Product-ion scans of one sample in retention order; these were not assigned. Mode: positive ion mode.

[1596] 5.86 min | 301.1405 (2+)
{"peaks": {"301.143": 100, "303.056": 66, "164.920": 23, "287.024": 15, "68.263": 12, "118.385": 12, "53.458": 12, "278.444": 12, "175.594": 12, "79.886": 11, "87.827": 11, "74.782": 10, "61.706": 10, "63.250": 10, "51.929": 9}}

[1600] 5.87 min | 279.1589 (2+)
{"peaks": {"149.023": 100, "57.070": 18, "81.070": 3, "223.075": 2, "95.085": 2, "191.180": 2, "163.040": 2, "195.080": 2, "123.116": 2, "96.532": 2, "198.896": 2, "214.816": 2, "200.127": 2, "161.553": 2, "175.305": 2, "203.708": 2, "293.036": 2, "62.060": 2}}

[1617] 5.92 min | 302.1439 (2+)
{"peaks": {"302.144": 100, "214.827": 13, "315.192": 11, "143.809": 11, "247.947": 10, "83.085": 10, "50.551": 9}}

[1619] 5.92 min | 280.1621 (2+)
{"peaks": {"150.027": 100, "149.023": 91, "57.070": 33, "69.070": 11, "83.085": 10, "299.061": 9, "109.101": 8, "81.070": 8, "95.086": 7, "133.101": 6, "97.101": 6, "67.054": 6, "135.117": 5, "213.208": 5, "246.113": 5, "126.246": 5, "161.588": 5, "225.898": 5}}

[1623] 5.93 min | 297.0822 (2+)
{"peaks": {"299.061": 100, "283.030": 20, "281.050": 9, "266.998": 4, "91.057": 3, "225.043": 3, "73.047": 2, "265.019": 2}}

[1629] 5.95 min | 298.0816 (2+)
{"peaks": {"300.062": 100, "284.030": 19, "282.051": 8, "267.998": 3, "91.057": 2, "73.047": 2, "226.043": 2, "266.020": 1, "283.031": 1}}

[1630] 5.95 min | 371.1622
{"peaks": {"371.162": 100, "268.264": 7, "169.166": 3, "263.809": 3, "317.279": 3, "133.156": 3, "111.044": 3, "51.989": 2}}

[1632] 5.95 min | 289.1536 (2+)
{"peaks": {"171.014": 100, "153.003": 21, "155.019": 17, "239.113": 13, "289.153": 8, "223.118": 6, "137.008": 5, "201.089": 3, "221.101": 3, "89.060": 2, "57.070": 2, "186.553": 2, "307.209": 2, "271.241": 2, "62.982": 2, "64.977": 1, "141.369": 1, "224.701": 1}}

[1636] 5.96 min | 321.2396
{"peaks": {"321.238": 100, "98.984": 32, "80.948": 13, "225.141": 13, "287.304": 11, "86.976": 11, "62.075": 10}}

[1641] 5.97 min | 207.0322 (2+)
{"peaks": {"225.043": 100, "227.022": 16, "151.028": 15, "150.026": 8, "60.056": 3, "57.070": 3, "209.013": 2, "149.023": 2, "207.032": 2, "95.085": 2, "189.164": 2, "109.101": 2, "229.001": 1, "121.100": 1, "133.101": 1}}

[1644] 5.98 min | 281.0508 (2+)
{"peaks": {"299.061": 100, "283.030": 23, "281.050": 10, "266.998": 5, "91.057": 2, "265.019": 2, "73.047": 2, "151.028": 2, "150.027": 1, "95.085": 1, "81.070": 1}}

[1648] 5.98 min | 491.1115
{"peaks": {"164.920": 100, "371.162": 96, "469.913": 4, "146.981": 4, "438.176": 4, "335.343": 4, "476.227": 4, "329.927": 4, "193.205": 4, "53.925": 3, "69.086": 3, "110.021": 3}}

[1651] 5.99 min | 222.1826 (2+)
{"peaks": {"222.182": 100, "204.138": 11, "226.347": 10, "71.467": 9, "165.820": 9, "87.411": 8, "91.057": 8}}

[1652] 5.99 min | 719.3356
{"peaks": {"371.162": 100, "396.841": 2, "264.184": 2, "108.063": 2}}

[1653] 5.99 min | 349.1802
{"peaks": {"121.101": 100, "149.023": 86, "57.070": 80, "172.826": 74, "85.101": 64, "91.094": 62}}

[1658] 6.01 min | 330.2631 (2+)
{"peaks": {"270.242": 100, "87.044": 27, "148.097": 18, "130.086": 13, "227.200": 12, "88.076": 11, "98.984": 4, "312.253": 3, "70.065": 3, "57.070": 3, "106.086": 2, "330.263": 2, "264.471": 2, "267.701": 2, "142.659": 2, "169.992": 2, "106.799": 2, "269.641": 2}}

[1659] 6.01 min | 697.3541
{"peaks": {"371.162": 100, "184.074": 27, "561.935": 5, "158.959": 4, "599.418": 4, "121.084": 4, "421.169": 3, "244.055": 3, "238.743": 3, "75.010": 3}}

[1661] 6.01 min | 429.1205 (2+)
{"peaks": {"371.162": 100, "98.984": 48, "80.948": 12, "208.953": 7, "75.000": 5, "341.613": 4, "80.566": 4, "67.223": 4, "79.420": 3, "67.326": 3, "58.727": 3}}

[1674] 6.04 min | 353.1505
{"peaks": {"353.150": 100, "271.245": 57, "107.945": 11, "274.968": 11, "95.085": 10, "51.061": 9}}

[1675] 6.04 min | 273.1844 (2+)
{"peaks": {"273.185": 100, "255.174": 82, "130.159": 15, "255.147": 4, "240.150": 3, "174.111": 3, "189.112": 3, "175.111": 2, "87.698": 2, "215.048": 2, "141.032": 2, "125.096": 2, "83.085": 2, "77.661": 2, "147.752": 2, "77.935": 2, "136.209": 2, "54.714": 1}}

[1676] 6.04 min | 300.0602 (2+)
{"peaks": {"302.059": 100, "286.028": 16, "284.048": 10, "104.070": 6, "314.727": 6, "189.621": 5, "81.629": 5, "64.878": 4, "96.340": 4, "53.854": 4}}

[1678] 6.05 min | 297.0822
{"peaks": {"283.030": 100, "281.050": 50, "266.998": 18, "91.057": 18, "225.043": 13, "73.047": 13, "265.019": 9, "227.022": 2, "229.001": 2, "251.006": 2, "207.032": 1, "219.109": 1, "109.101": 1, "297.078": 1}}

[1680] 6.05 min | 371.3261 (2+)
{"peaks": {"268.263": 100, "91.057": 1, "285.009": 1, "211.206": 1}}

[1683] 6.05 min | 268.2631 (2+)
{"peaks": {"268.263": 100, "98.984": 66, "235.630": 3, "226.479": 3, "174.043": 3, "124.107": 3, "168.488": 2, "127.461": 2, "63.773": 2, "108.403": 2, "85.101": 2, "57.070": 2}}

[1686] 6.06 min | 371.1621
{"peaks": {"268.263": 100, "371.162": 42, "285.008": 4, "91.057": 3, "73.047": 3, "211.204": 1, "95.085": 1, "355.070": 1}}

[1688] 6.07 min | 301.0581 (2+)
{"peaks": {"303.057": 100, "176.975": 26, "233.218": 23, "229.537": 22, "160.638": 22, "176.746": 21, "53.797": 19, "79.346": 18, "68.145": 18, "54.425": 16, "52.715": 16}}

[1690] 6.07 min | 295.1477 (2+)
{"peaks": {"217.101": 100, "91.054": 18, "295.148": 14, "191.085": 6, "202.078": 4, "203.086": 3, "62.982": 2, "117.069": 2, "179.085": 2, "167.085": 2, "84.655": 2, "88.828": 2, "118.522": 2, "54.047": 2, "64.529": 1, "55.922": 1, "52.891": 1}}

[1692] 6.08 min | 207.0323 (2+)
{"peaks": {"225.042": 100, "227.022": 18, "151.028": 16, "150.026": 9, "91.054": 6, "207.031": 3, "209.012": 2, "60.056": 2, "129.070": 2, "95.085": 1, "227.044": 1, "81.070": 1, "189.163": 1, "57.070": 1, "149.023": 1, "109.101": 1}}

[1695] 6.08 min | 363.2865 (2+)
{"peaks": {"363.287": 100, "149.023": 61, "57.070": 47, "184.073": 17, "91.998": 11, "167.072": 9, "193.157": 9, "144.361": 9, "320.981": 9, "61.593": 8, "77.566": 8, "138.253": 8, "59.717": 7, "54.442": 7, "60.377": 7, "55.514": 6}}

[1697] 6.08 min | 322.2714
{"peaks": {"322.271": 100, "164.920": 10, "154.950": 8, "172.925": 8}}

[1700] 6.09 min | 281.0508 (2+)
{"peaks": {"299.061": 100, "283.030": 23, "281.050": 10, "266.999": 5, "91.057": 2, "265.019": 2, "73.047": 2}}

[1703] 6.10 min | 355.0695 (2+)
{"peaks": {"285.010": 100, "91.057": 88, "73.047": 61, "355.069": 26, "83.085": 14, "57.070": 14, "79.182": 12, "162.712": 12, "158.974": 11, "235.884": 11, "90.811": 11, "317.304": 11, "268.980": 11, "84.901": 10, "77.389": 10, "71.077": 10, "67.195": 9, "63.257": 9}}

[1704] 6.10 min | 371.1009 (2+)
{"peaks": {"268.263": 100, "91.057": 16, "285.009": 15, "73.047": 9, "355.068": 3, "299.062": 2, "268.979": 2}}

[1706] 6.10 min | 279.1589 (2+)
{"peaks": {"149.023": 100, "57.070": 4, "163.039": 3, "223.075": 1}}

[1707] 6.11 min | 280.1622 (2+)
{"peaks": {"149.023": 100, "150.026": 93, "57.070": 5, "228.137": 4, "84.104": 4, "164.042": 4, "161.730": 4, "104.504": 3, "71.158": 3, "88.476": 3, "95.086": 3, "52.378": 3, "81.669": 3}}

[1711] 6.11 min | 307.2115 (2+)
{"peaks": {"164.920": 100, "171.014": 24, "239.111": 7, "230.810": 6, "115.713": 6, "227.733": 6, "69.070": 5, "294.362": 5, "89.076": 5, "68.663": 5, "58.274": 5, "302.099": 5, "155.064": 5, "69.529": 4}}

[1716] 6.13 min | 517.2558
{"peaks": {"517.255": 100, "91.998": 15, "484.939": 12, "331.260": 10, "321.659": 10, "157.040": 10}}

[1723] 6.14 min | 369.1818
{"peaks": {"369.184": 100, "324.325": 29, "355.128": 17, "121.144": 14, "81.960": 14, "161.964": 14}}

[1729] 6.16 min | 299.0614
{"peaks": {"285.028": 100, "283.048": 45, "299.064": 24, "268.996": 20, "91.057": 11, "268.263": 10, "227.041": 8, "267.016": 7, "246.763": 6, "73.047": 6, "281.051": 6, "174.982": 5, "56.020": 4, "80.948": 4}}

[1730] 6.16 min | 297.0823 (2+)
{"peaks": {"299.061": 100, "283.030": 18, "281.050": 11, "266.999": 4, "91.057": 3, "73.047": 2, "225.043": 2, "265.019": 2}}

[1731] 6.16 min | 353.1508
{"peaks": {"353.151": 100, "174.850": 8, "350.775": 7, "146.047": 7, "154.121": 6, "57.070": 5}}

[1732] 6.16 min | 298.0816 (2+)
{"peaks": {"300.061": 100, "284.030": 19, "282.051": 10, "267.999": 4, "91.057": 2, "73.047": 2, "226.043": 2, "283.030": 2, "266.021": 1}}

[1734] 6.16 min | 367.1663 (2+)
{"peaks": {"214.986": 100, "367.163": 97, "232.995": 51, "248.990": 49, "230.980": 42, "205.057": 31, "216.965": 31, "234.975": 30, "203.052": 24, "185.042": 21, "200.970": 16, "204.056": 16, "218.981": 16, "285.063": 13, "356.371": 13, "143.866": 12, "195.606": 12, "187.046": 11}}

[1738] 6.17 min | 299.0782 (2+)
{"peaks": {"301.059": 100, "285.027": 18, "283.048": 12, "268.996": 4, "91.057": 2, "73.047": 2, "95.085": 2, "267.018": 1, "227.040": 1, "268.264": 1, "128.953": 1, "87.764": 1, "207.799": 1}}

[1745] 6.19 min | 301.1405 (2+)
{"peaks": {"301.141": 100, "303.056": 61, "164.920": 18, "164.117": 15, "145.943": 12, "63.601": 10, "125.358": 10, "68.287": 10, "56.167": 8}}

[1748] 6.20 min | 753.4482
{"peaks": {"184.073": 100, "86.096": 5, "709.578": 5, "738.924": 4, "712.468": 4, "68.093": 3, "75.954": 3}}

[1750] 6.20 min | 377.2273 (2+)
{"peaks": {"184.073": 100, "86.096": 11, "492.402": 7, "57.070": 5, "125.000": 4, "69.034": 4, "212.108": 4, "180.138": 4, "95.085": 4, "71.086": 4, "81.405": 3, "109.101": 3, "60.081": 3, "159.078": 3, "104.107": 3, "204.195": 3, "112.055": 3, "277.643": 3}}

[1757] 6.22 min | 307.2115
{"peaks": {"164.920": 100, "171.014": 20, "155.019": 6, "140.021": 5}}

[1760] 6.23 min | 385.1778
{"peaks": {"385.179": 100, "220.970": 14, "370.174": 10, "356.156": 8, "73.047": 7, "51.033": 7, "81.976": 7, "58.930": 6, "58.954": 6}}

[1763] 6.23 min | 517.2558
{"peaks": {"517.255": 100, "479.085": 11, "174.052": 9, "377.431": 9, "121.045": 9, "166.073": 8, "90.093": 8, "88.878": 8, "98.890": 7, "80.877": 7}}

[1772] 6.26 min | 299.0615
{"peaks": {"285.028": 100, "283.048": 48, "299.061": 26, "268.995": 19, "73.047": 13, "91.057": 11, "267.018": 10, "268.262": 6, "164.920": 6, "161.076": 5, "53.935": 4}}

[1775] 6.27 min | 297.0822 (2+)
{"peaks": {"299.061": 100, "283.030": 18, "281.050": 9, "91.057": 3, "266.998": 3, "225.042": 2, "73.047": 2, "265.019": 2}}

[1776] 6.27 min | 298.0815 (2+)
{"peaks": {"300.061": 100, "284.030": 18, "282.051": 10, "267.999": 3, "266.019": 3, "91.057": 2, "226.042": 2, "73.047": 2, "283.028": 1}}

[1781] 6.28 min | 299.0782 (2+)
{"peaks": {"301.059": 100, "285.027": 22, "283.048": 10, "268.995": 3, "73.047": 3, "91.058": 2, "227.039": 2, "177.892": 1, "227.071": 1, "282.141": 1, "225.044": 1, "267.017": 1, "324.456": 1, "98.113": 1, "138.215": 1, "276.309": 1, "165.033": 1}}

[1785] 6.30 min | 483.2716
{"peaks": {"483.270": 100, "62.982": 10, "215.024": 10, "332.087": 9, "146.170": 8, "53.900": 7}}

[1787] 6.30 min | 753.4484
{"peaks": {"184.073": 100, "86.096": 9, "193.124": 6, "220.092": 5, "321.280": 5, "268.188": 5}}

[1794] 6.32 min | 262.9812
{"peaks": {"104.992": 100, "164.920": 18, "142.939": 7, "123.116": 4, "102.980": 4, "245.226": 4, "217.195": 4, "109.101": 3, "237.730": 3, "121.101": 3, "103.966": 3, "52.072": 2, "50.077": 2}}

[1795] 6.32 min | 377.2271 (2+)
{"peaks": {"184.073": 100, "492.400": 9, "86.096": 8, "180.137": 7, "404.428": 6, "180.235": 6, "82.530": 6, "164.920": 6, "146.866": 5, "742.165": 5, "123.004": 5, "115.046": 5, "160.132": 5, "69.034": 5, "144.204": 5, "72.837": 4, "70.963": 4, "77.304": 4}}

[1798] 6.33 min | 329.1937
{"peaks": {"98.984": 100, "268.263": 25, "329.195": 15, "123.041": 11, "164.920": 10, "174.991": 8, "183.062": 7, "212.795": 6, "289.016": 6, "183.860": 6}}

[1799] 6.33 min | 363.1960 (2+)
{"peaks": {"57.070": 100, "149.023": 88, "120.974": 18, "352.364": 15, "233.873": 15, "91.165": 15, "290.254": 15, "380.577": 14, "234.192": 13, "68.153": 13, "85.130": 12, "56.474": 12, "96.459": 12, "68.679": 12, "67.552": 11, "51.289": 10}}

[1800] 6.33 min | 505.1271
{"peaks": {"385.177": 100, "164.920": 89, "482.756": 5, "319.004": 5, "302.668": 4, "274.046": 4, "93.947": 4, "111.024": 4}}

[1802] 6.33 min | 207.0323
{"peaks": {"207.032": 100, "60.056": 66, "109.101": 37, "95.086": 36, "179.085": 35, "85.023": 30, "84.058": 29, "50.047": 28}}

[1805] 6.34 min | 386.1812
{"peaks": {"386.181": 100, "85.028": 8, "215.010": 4}}

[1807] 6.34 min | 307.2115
{"peaks": {"164.920": 100, "171.014": 37, "239.113": 30, "103.131": 11}}

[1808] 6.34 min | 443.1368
{"peaks": {"385.178": 100, "80.948": 10, "103.191": 4, "68.159": 4, "66.658": 3, "57.252": 3, "51.824": 3}}

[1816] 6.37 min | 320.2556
{"peaks": {"320.255": 100, "145.040": 7, "130.871": 7, "166.853": 6, "131.924": 6, "142.890": 6, "65.006": 5}}

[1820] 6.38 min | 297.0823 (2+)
{"peaks": {"299.061": 100, "283.030": 20, "281.050": 10, "266.998": 4, "91.057": 3, "225.043": 3, "73.047": 2, "265.018": 2}}

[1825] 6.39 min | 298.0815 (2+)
{"peaks": {"300.062": 100, "284.030": 20, "282.051": 9, "267.999": 3, "91.057": 3, "95.086": 2, "97.101": 2, "83.085": 2, "73.047": 2, "81.070": 2, "71.085": 2, "57.070": 2, "226.044": 2, "133.101": 2, "266.020": 2, "109.101": 1, "155.143": 1, "69.070": 1}}

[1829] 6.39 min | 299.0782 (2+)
{"peaks": {"301.059": 100, "285.027": 18, "283.047": 8, "268.997": 3, "91.057": 3, "282.144": 2, "227.040": 2, "93.054": 2, "73.047": 1, "225.043": 1, "214.116": 1, "267.017": 1, "240.903": 1, "83.085": 1}}

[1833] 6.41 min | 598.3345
{"peaks": {"184.073": 100, "222.088": 13, "86.096": 12, "125.000": 9, "308.694": 7, "340.113": 6, "505.567": 6, "422.150": 6, "118.155": 6, "504.361": 6, "133.104": 5, "131.999": 5, "50.017": 3}}

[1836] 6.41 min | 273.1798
{"peaks": {"273.180": 100, "129.018": 37, "88.079": 13, "126.088": 12}}

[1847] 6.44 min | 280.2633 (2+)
{"peaks": {"263.236": 100, "95.085": 94, "81.070": 77, "245.227": 72, "109.101": 70, "280.263": 64, "83.085": 59, "69.070": 57, "97.101": 44, "67.054": 38, "121.101": 33, "149.132": 32, "133.101": 31, "123.117": 30, "161.132": 29, "147.117": 28, "57.070": 25, "107.085": 24}}

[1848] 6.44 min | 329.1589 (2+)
{"peaks": {"129.018": 100, "157.013": 34, "187.112": 31, "139.002": 27, "98.984": 25, "185.081": 20, "268.263": 19, "61.029": 7, "57.070": 6, "269.189": 6, "111.007": 4, "164.921": 3, "227.142": 3, "123.042": 3, "329.155": 3, "68.997": 3, "213.125": 2, "255.119": 2}}

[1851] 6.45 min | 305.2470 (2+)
{"peaks": {"287.236": 100, "64.977": 89, "305.245": 56, "269.226": 33, "121.101": 26, "147.117": 23, "243.210": 22, "123.117": 22, "222.966": 21, "135.117": 20, "107.086": 20, "109.101": 20, "164.920": 19, "201.163": 12, "133.100": 12, "71.049": 12, "229.195": 12, "213.239": 11}}

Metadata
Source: Homo sapiens
Acquired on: Thermo Q Exactive Orbitrap
Strain: A549
Treatment: 13C3 serine tracer
Genotype: wild type
Method: reversed phase C18, positive mode
Material: lung cancer cells
Time: 24 hours
Data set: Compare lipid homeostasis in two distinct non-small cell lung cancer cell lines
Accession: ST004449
